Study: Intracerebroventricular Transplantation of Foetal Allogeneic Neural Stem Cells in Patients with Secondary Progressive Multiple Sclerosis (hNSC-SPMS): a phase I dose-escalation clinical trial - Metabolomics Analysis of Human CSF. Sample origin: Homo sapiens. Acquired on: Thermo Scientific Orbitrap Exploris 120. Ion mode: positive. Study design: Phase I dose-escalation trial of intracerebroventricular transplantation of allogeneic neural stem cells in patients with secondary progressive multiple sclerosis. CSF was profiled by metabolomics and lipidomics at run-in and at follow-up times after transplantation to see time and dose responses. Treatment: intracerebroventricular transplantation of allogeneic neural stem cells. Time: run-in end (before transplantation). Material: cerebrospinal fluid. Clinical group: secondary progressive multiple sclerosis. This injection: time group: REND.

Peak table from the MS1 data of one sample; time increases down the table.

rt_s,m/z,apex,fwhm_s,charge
120,427.7961,4.8e4,2,-
121,544.3464,2.5e5,2,-
121,422.3114,2.4e5,1,-
121,230.1056,2.1e5,2,-
121,779.2307,9.9e4,11,-
121,443.2407,8.4e4,1,-
121,137.1074,8.0e4,2,-
121,311.2206,5.9e4,3,-
121,90.0551,4.9e4,10,-
121,543.1008,4.4e4,5,-
121,776.2328,3.6e5,11,-
121,399.7583,6.6e4,4,-
121,221.1149,5.7e4,3,-
121,787.5451,5.5e4,12,-
121,181.1223,5.4e4,7,-
121,365.1936,9.2e4,15,-
121,397.3245,9.2e4,9,-
121,491.0507,7.5e4,2,-
121,521.1184,7.4e4,8,-
121,419.7660,5.8e4,9,-
121,145.0760,4.0e5,1,-
121,186.1308,3.8e5,9,-
121,343.1881,2.5e5,2,-
121,421.7663,8.4e4,12,-
122,161.0813,3.3e5,1,-
122,365.1700,3.0e5,2,-
122,432.7636,2.5e5,11,2
122,433.7994,1.1e5,9,-
122,434.8074,9.7e4,11,-
122,245.2112,6.5e4,5,-
122,199.1304,1.4e5,1,-
122,263.1254,1.4e5,2,-
122,413.7798,1.2e5,7,-
122,690.1594,9.3e4,8,-
122,453.1888,6.6e4,2,-
122,311.2207,5.1e4,4,-
122,363.1780,4.8e4,7,-
122,407.3462,2.0e5,8,-
122,230.2479,9.5e4,1,-
122,153.1274,7.2e4,2,-
122,733.6132,6.0e4,12,-
122,241.1435,5.2e4,8,-
122,422.2735,5.2e4,8,-
122,117.5301,5.0e4,2,-
123,227.2006,2.8e5,1,-
123,145.9792,1.4e5,16,-
123,408.7590,1.4e5,10,-
123,406.8397,1.3e5,6,-
123,758.6257,1.2e5,11,-
123,267.1931,1.1e5,2,-
123,321.1674,8.7e4,5,-
123,213.1097,6.8e5,2,1
123,415.0524,6.0e5,2,1
123,357.0493,4.0e5,2,1
123,777.2334,2.5e5,11,1
123,688.1619,2.0e5,7,1
123,357.8031,2.0e5,8,-
123,338.2667,1.2e5,1,-
123,366.3067,1.2e5,6,-
123,265.1409,9.9e4,2,-
123,215.1641,8.6e4,1,-
123,349.1987,5.5e4,7,-
123,237.1461,5.0e4,3,-
123,141.0911,5.0e4,4,-
123,780.2296,4.6e4,4,-
123,111.0235,4.6e4,4,-
123,307.1881,4.4e4,5,-
123,311.1828,1.2e5,2,-
123,370.3092,1.1e5,8,-
123,243.1591,8.0e4,2,-
123,447.2929,7.3e4,1,-
123,338.3418,6.3e4,17,-
123,236.1621,6.2e4,1,-
123,251.1617,5.3e4,3,-
123,337.2350,5.3e4,4,-
123,342.2781,4.6e4,3,-
123,209.1536,5.5e5,1,-
123,214.1801,8.2e4,1,-
123,184.0733,6.3e4,7,-
123,701.5599,5.1e4,10,-
124,384.8266,1.4e5,8,-
124,371.3168,1.4e5,9,-
124,800.5536,6.5e4,9,-
124,144.1384,6.0e4,2,-
124,285.2425,5.6e4,6,-
124,640.2317,5.5e4,5,-
124,720.5906,5.0e4,6,-
124,183.1379,4.5e4,4,-
124,228.2686,7.1e5,2,1
124,213.6005,3.9e5,2,-
124,234.1137,1.6e5,2,-
124,327.2141,1.4e5,4,-
124,398.8423,1.2e5,7,-
124,758.5705,1.2e5,12,-
124,807.5752,9.6e4,8,-
124,747.6102,8.8e4,10,-
124,209.1172,7.8e4,2,-
124,822.6366,6.4e4,13,-
124,351.2143,5.4e4,12,-
124,302.3054,5.4e5,1,1
124,387.2742,3.6e5,2,1
124,277.1282,3.3e5,1,-
124,375.2118,2.9e5,2,-
124,277.2162,1.2e5,1,-
124,385.1673,1.2e5,1,-
124,235.1304,1.1e5,2,-
124,185.1172,9.7e4,2,-
124,443.1993,8.5e4,1,-
124,195.1379,8.5e4,5,-
124,379.3145,7.8e4,5,-
124,235.2057,4.9e4,6,-
124,206.5126,7.6e5,1,2
124,339.0543,6.1e5,2,-
124,299.0618,3.3e5,2,-
124,361.0362,3.3e5,1,-
124,406.3381,2.4e5,6,-
124,227.0259,1.8e5,1,-
124,393.3303,1.6e5,6,-
124,318.3003,1.4e5,2,-
124,322.0777,1.3e5,2,-
124,370.9916,1.3e5,1,-
124,218.0206,1.2e5,1,-
124,544.3462,1.2e5,1,-
124,407.0417,1.1e5,2,-
124,783.6371,8.5e4,12,-
124,412.0183,7.9e4,1,-
124,340.0533,7.0e4,1,-
124,69.0447,6.7e4,7,-
124,400.3378,6.3e4,5,-
124,391.3328,6.2e4,8,-
124,366.8083,5.9e4,7,-
124,438.9791,5.5e4,1,-
124,355.2776,4.6e4,6,-
125,731.6069,5.4e5,11,-
125,258.2792,4.0e5,1,-
125,744.5910,3.0e5,12,1
125,213.1418,2.0e5,9,-
125,105.9538,1.9e5,22,-
125,759.6387,1.6e5,11,-
125,256.2999,1.2e5,1,-
125,565.7887,9.5e4,1,-
125,281.0510,7.6e4,2,-
125,821.0850,7.1e4,6,-
125,741.1960,7.1e4,19,-
125,316.2847,6.7e4,3,-
125,341.0510,6.2e4,2,-
125,703.5754,5.9e4,14,-
125,300.0611,5.5e4,1,-
125,788.0473,4.8e4,3,-
125,357.3014,3.9e5,6,-
125,812.6723,2.6e5,13,-
125,384.3249,2.2e5,8,-
125,693.1173,1.3e5,6,1
125,199.1692,1.1e5,1,-
125,370.8109,8.4e4,7,-
125,293.1723,6.3e4,5,-
125,267.1957,6.1e4,7,-
125,291.1567,5.4e4,5,-
125,161.0812,2.5e5,2,-
125,397.3328,2.4e5,6,-
125,645.1869,9.3e4,4,1
125,149.0233,6.6e4,2,-
125,393.2978,6.5e4,8,-
125,335.2194,5.0e4,8,-
126,214.2529,8.4e4,2,-
126,211.1329,8.0e4,2,-
126,300.2897,7.4e4,1,-
126,801.0549,5.9e4,8,-
126,790.5734,4.6e4,1,-
126,398.3409,2.5e5,6,-
126,136.0216,2.4e5,2,-
126,158.9640,1.9e5,6,-
126,371.8187,5.2e4,3,-
126,155.1430,5.0e4,4,-
126,247.2269,4.7e4,2,-
126,261.1097,4.6e5,1,-
126,80.0495,1.9e5,3,-
126,809.0846,1.4e5,5,-
126,397.8344,1.1e5,7,-
126,407.8478,1.1e5,7,-
126,797.6253,1.1e5,11,-
126,798.0934,8.5e4,6,2
126,820.6222,6.8e4,13,-
126,786.0911,6.3e4,7,-
126,241.2162,6.1e4,3,-
126,822.1236,4.7e4,2,-
126,163.0753,4.7e4,1,-
126,249.1461,4.6e4,2,-
126,328.3211,4.8e5,2,1
126,781.1884,3.2e5,15,1
126,393.8319,8.7e4,8,-
126,784.1863,8.1e4,20,-
126,358.3047,5.9e4,5,-
126,411.2719,5.7e4,3,-
127,228.1958,5.7e5,1,1
127,250.1778,3.7e5,1,-
127,783.0691,2.0e5,5,-
127,152.0706,6.3e4,1,-
127,167.1067,1.2e5,2,-
127,772.6221,7.3e4,12,-
127,808.1092,5.6e4,5,-
127,800.6729,5.3e4,13,-
127,159.9692,6.7e5,1,-
127,113.0711,3.7e5,1,-
127,734.5701,2.3e5,12,1
127,255.1591,1.2e5,1,-
127,87.0918,8.4e4,6,-
127,139.1118,5.5e4,4,-
127,759.5737,5.5e4,14,-
127,718.5753,5.3e4,10,-
127,860.5106,5.0e4,3,-
127,876.5708,7.8e5,1,1
127,362.9264,7.2e5,1,-
127,140.0683,6.3e5,1,-
127,304.8943,6.3e5,1,-
127,294.9389,5.4e5,1,-
127,225.0429,5.3e5,1,-
127,216.9227,5.1e5,1,-
127,430.9138,5.0e5,1,-
127,270.9777,4.7e5,1,-
127,180.9898,4.3e5,1,-
127,833.6513,3.9e5,1,1
127,753.5887,3.8e5,1,1
127,766.5727,3.4e5,1,1
127,918.5424,2.9e5,1,-
127,794.6066,2.8e5,6,1
127,807.6357,2.7e5,1,1
127,372.8818,2.6e5,1,-
127,756.5520,2.6e5,1,1
127,835.6674,2.5e5,1,1
127,768.5904,2.4e5,2,1
127,900.5708,2.2e5,1,1
127,818.6045,2.1e5,1,1
127,80.9479,2.0e5,1,-
127,816.5884,1.9e5,1,1
127,792.5881,1.9e5,1,1
127,498.9014,1.8e5,1,-
127,186.9809,1.8e5,2,-
127,265.0898,1.8e5,1,-
127,181.9883,1.7e5,2,-
127,440.8694,1.7e5,1,-
127,249.0585,1.7e5,1,-
127,836.6172,1.7e5,3,1
127,138.9954,1.7e5,1,-
127,944.5580,1.5e5,1,-
127,183.9856,1.5e5,1,-
127,218.9197,1.5e5,1,-
127,377.0234,1.4e5,1,-
127,809.6536,1.4e5,9,-
127,779.6043,1.4e5,1,-
127,139.9633,1.3e5,2,-
127,790.5734,1.3e5,1,-
127,566.8889,1.2e5,2,-
127,465.1270,1.1e5,1,-
127,266.0871,1.1e5,1,-
127,858.5985,1.0e5,2,-
127,780.5520,9.9e4,1,-
127,774.6015,9.6e4,11,1
127,209.9461,9.0e4,2,-
127,352.8975,8.7e4,1,-
127,200.0004,8.6e4,1,-
127,794.5687,8.5e4,2,-
127,831.6359,8.0e4,1,-
127,420.8852,7.4e4,2,-
127,781.6202,7.1e4,1,-
127,294.8655,7.0e4,2,-
127,429.0889,6.7e4,2,-
127,821.6231,6.5e4,3,-
127,174.0292,6.4e4,3,-
127,325.1990,6.0e4,2,-
127,842.6037,5.9e4,2,-
127,508.8570,5.8e4,1,-
127,742.5748,5.7e4,5,-
128,263.0562,6.5e5,1,-
128,811.6694,5.8e5,11,-
128,813.6854,4.4e5,11,1
128,785.6537,4.4e5,11,1
128,732.6104,2.6e5,11,-
128,757.6223,2.2e5,11,-
128,770.6069,1.9e5,12,1
128,746.6072,1.9e5,12,-
128,796.6222,1.7e5,15,-
128,250.0382,1.7e5,1,-
128,799.6696,1.3e5,11,-
128,772.5845,1.2e5,11,1
128,785.5898,1.0e5,10,-
128,298.1108,9.2e4,2,-
128,286.3104,7.0e4,2,-
128,151.1117,3.3e5,1,-
128,109.0650,1.9e5,1,-
128,151.1230,1.2e5,2,-
128,811.1006,4.8e4,5,-
128,357.0491,4.5e4,2,-
128,301.0753,4.8e5,1,-
128,375.2118,3.6e5,1,-
128,113.0711,2.6e5,1,-
128,241.0743,2.3e5,1,-
128,199.1805,1.1e5,8,-
128,397.8344,1.0e5,3,-
128,277.2161,9.9e4,1,-
128,809.1149,4.7e4,9,-
128,480.1574,4.7e4,4,-
129,209.1536,2.4e5,1,-
129,109.5218,1.4e5,8,-
129,90.0084,1.3e5,1,-
129,410.2597,8.5e4,2,-
129,407.8476,7.6e4,3,-
129,258.2792,7.3e4,2,-
129,151.0753,7.1e4,2,-
129,689.1623,5.1e4,3,-
129,89.0084,4.7e4,3,-
129,305.1725,4.5e4,3,-
129,776.2328,4.4e5,8,1
129,192.1383,2.6e5,2,-
129,357.3014,2.3e5,7,-
129,304.2999,2.1e5,2,1
129,215.1642,1.6e5,1,-
129,150.0913,1.2e5,1,-
129,406.8398,9.0e4,6,-
129,197.1536,8.5e4,1,-
129,379.3145,5.5e4,6,-
129,838.6317,4.9e4,9,-
129,393.3303,1.0e5,6,2
129,398.8424,7.1e4,4,-
129,359.0285,6.4e4,2,-
129,787.1449,5.1e4,4,-
129,489.0713,6.2e5,2,1
129,409.2561,3.5e5,2,-
129,181.1223,7.3e4,1,-
129,486.1123,5.0e4,3,-
129,263.1617,4.4e4,2,-
130,299.1829,2.8e5,4,-
130,165.1386,1.9e5,2,-
130,384.3250,1.4e5,6,-
130,407.3463,1.3e5,6,-
130,370.3091,7.4e4,5,-
130,225.1485,6.6e5,1,-
130,113.0711,5.3e5,1,-
130,83.0605,2.9e5,1,-
130,124.0871,2.2e5,1,-
130,779.2308,8.6e4,8,1
130,283.0304,5.2e4,2,-
130,294.2275,4.9e4,3,-
130,173.1648,7.7e5,1,-
130,110.5219,5.7e5,8,-
130,311.1853,5.2e5,1,-
130,327.0082,4.9e5,1,-
130,176.1070,4.9e5,1,-
130,329.0052,4.4e5,1,-
130,431.0681,2.8e5,2,1
130,130.5334,2.1e5,8,-
130,783.0692,1.8e5,3,-
130,771.5766,1.6e5,4,2
130,704.1935,1.4e5,3,1
130,780.1917,1.3e5,2,-
130,69.0698,1.1e5,1,-
130,77.9987,7.6e4,3,-
130,820.5839,7.4e4,7,2
130,163.9905,6.1e4,14,-
130,669.1563,5.7e4,8,1
130,180.1382,5.3e4,2,-
130,112.0181,4.8e5,4,-
130,109.0226,3.8e5,4,-
130,795.5753,2.6e5,3,2
130,785.0860,1.9e5,2,-
130,783.1863,1.7e5,16,-
130,357.8031,1.1e5,5,-
130,808.0769,9.1e4,3,-
130,709.1485,9.0e4,4,1
130,785.1467,8.8e4,2,1
130,810.0924,7.8e4,9,-
130,183.9880,6.1e4,3,-
130,413.7797,5.4e4,1,-
130,795.2040,5.2e4,2,-
130,265.0897,5.0e4,2,-
130,241.1799,4.9e4,2,-
130,822.0918,4.5e4,3,-
130,239.2006,4.5e4,3,-
130,434.2734,4.4e4,2,-
131,209.1536,4.7e5,1,-
131,449.0787,9.6e4,3,-
131,484.1162,9.4e4,1,-
131,614.8586,8.2e4,2,-
131,277.2010,5.1e4,3,-
131,494.2539,2.9e5,1,1
131,473.2646,1.4e5,2,-
131,135.0792,1.2e5,2,-
131,244.0743,9.6e4,1,-
131,487.2806,7.1e4,1,-
131,357.0669,6.1e5,1,-
131,649.7754,5.9e5,1,2
131,165.0758,5.4e5,1,-
131,867.3719,4.9e5,1,1
131,276.0956,4.6e5,1,2
131,515.1365,2.6e5,2,-
131,391.0917,2.1e5,1,-
131,151.1118,1.5e5,1,-
131,111.5219,1.2e5,5,-
131,127.0391,1.2e5,2,-
131,277.1071,1.2e5,1,-
